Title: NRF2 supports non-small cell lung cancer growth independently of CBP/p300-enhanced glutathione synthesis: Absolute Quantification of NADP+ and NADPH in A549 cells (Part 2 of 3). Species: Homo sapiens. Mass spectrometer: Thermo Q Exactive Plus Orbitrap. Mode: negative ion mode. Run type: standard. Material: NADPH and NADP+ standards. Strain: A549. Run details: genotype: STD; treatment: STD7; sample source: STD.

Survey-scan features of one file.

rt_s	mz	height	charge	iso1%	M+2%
140	201.026	3.1e6	1	11	-
141	127.002	4.0e6	-	-	-
142	154.948	1.3e7	1	0	-
142	172.958	8.6e6	1	0	-
142	142.020	2.0e6	-	-	-
145	60.017	2.7e6	1	3	-
145	154.948	1.2e7	-	-	-
145	61.988	3.8e6	-	-	-
146	60.017	2.6e6	-	-	-
147	154.948	1.3e7	-	-	-
148	61.988	3.9e6	-	-	-
148	60.017	2.7e6	-	-	-
148	156.057	2.5e6	-	-	-
149	154.948	1.3e7	-	-	-
150	172.958	9.1e6	-	-	-
150	127.002	3.7e6	-	-	-
150	142.020	1.9e6	-	-	-
151	60.017	2.5e6	-	-	-
151	61.018	2.3e6	-	-	-
152	60.017	2.5e6	-	-	-
152	61.988	3.6e6	-	-	-
153	60.017	2.5e6	1	3	-
154	61.018	2.3e6	-	-	-
154	60.017	2.7e6	-	-	-
155	61.988	3.5e6	-	-	-
155	156.057	2.3e6	-	-	-
155	154.948	1.4e7	-	-	-
158	154.948	1.5e7	1	0	-
158	172.958	9.9e6	-	-	-
158	155.947	1.6e6	-	-	-
160	61.988	3.3e6	-	-	-
161	60.017	2.5e6	1	2	-
161	154.948	1.6e7	-	-	-
161	61.018	2.5e6	-	-	-
161	156.057	2.0e6	-	-	-
161	155.947	1.8e6	-	-	-
161	60.017	2.4e6	1	3	-
162	61.988	3.4e6	-	-	-
163	60.017	2.5e6	-	-	-
165	61.988	3.1e6	-	-	-
